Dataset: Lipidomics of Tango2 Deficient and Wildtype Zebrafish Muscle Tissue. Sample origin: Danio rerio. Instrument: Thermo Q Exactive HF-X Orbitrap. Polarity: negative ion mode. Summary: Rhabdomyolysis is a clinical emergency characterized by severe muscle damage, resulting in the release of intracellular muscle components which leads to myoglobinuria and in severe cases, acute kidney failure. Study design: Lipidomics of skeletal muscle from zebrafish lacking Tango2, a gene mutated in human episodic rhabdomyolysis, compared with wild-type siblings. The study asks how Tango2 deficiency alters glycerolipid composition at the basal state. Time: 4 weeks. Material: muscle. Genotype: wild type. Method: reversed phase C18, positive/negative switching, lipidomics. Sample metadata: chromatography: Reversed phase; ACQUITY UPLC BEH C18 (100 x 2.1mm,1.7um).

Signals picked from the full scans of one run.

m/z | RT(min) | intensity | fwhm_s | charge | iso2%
541.028 | 17.57 | 2.3e5 | 12 | - | -
540.036 | 17.57 | 1.9e5 | 9 | - | -
227.795 | 17.62 | 3.9e5 | 26 | - | -
201.941 | 17.62 | 3.4e5 | 39 | - | -
496.103 | 17.62 | 2.5e5 | 33 | - | -
861.602 | 17.65 | 3.6e5 | 35 | - | -
390.870 | 17.65 | 2.7e5 | 68 | - | -
405.015 | 17.65 | 2.2e5 | 22 | - | -
332.113 | 17.65 | 2.0e5 | 9 | - | -
837.549 | 17.65 | 1.7e5 | 13 | - | -
511.037 | 17.72 | 2.7e5 | 23 | - | -
878.079 | 17.72 | 2.6e5 | 20 | - | -
412.852 | 17.74 | 3.6e5 | 57 | - | -
665.215 | 17.74 | 2.3e5 | 12 | - | -
324.991 | 17.74 | 2.2e5 | 10 | - | -
789.550 | 17.77 | 3.8e5 | 51 | - | -
1566.970 | 17.82 | 2.6e5 | 15 | - | -
415.017 | 17.82 | 1.8e5 | 19 | - | -
747.498 | 17.84 | 4.7e5 | 50 | - | -
232.931 | 17.84 | 2.1e5 | 27 | - | -
863.507 | 17.86 | 8.8e5 | 17 | - | -
719.468 | 17.86 | 2.2e5 | 33 | - | -
863.600 | 17.89 | 4.5e5 | 15 | - | -
796.085 | 17.89 | 4.3e5 | 39 | - | -
839.089 | 17.89 | 3.8e5 | 20 | - | -
680.028 | 17.91 | 3.2e5 | 44 | - | -
471.024 | 17.91 | 3.2e5 | 60 | - | -
215.868 | 17.94 | 3.8e5 | 55 | - | -
299.919 | 17.94 | 3.5e5 | 69 | - | -
496.103 | 17.94 | 2.1e5 | 10 | - | -
301.673 | 17.96 | 4.8e5 | 38 | - | -
862.526 | 17.98 | 3.5e5 | 28 | - | -
201.835 | 17.98 | 2.1e5 | 10 | - | -
209.834 | 17.98 | 2.1e5 | 12 | - | -
863.628 | 18.03 | 2.8e5 | 16 | - | -
361.009 | 18.03 | 2.3e5 | 23 | - | -
863.559 | 18.06 | 6.6e5 | 20 | - | -
218.882 | 18.06 | 2.3e5 | 10 | - | -
235.926 | 18.06 | 2.0e5 | 9 | - | -
864.539 | 18.08 | 4.6e5 | 25 | - | -
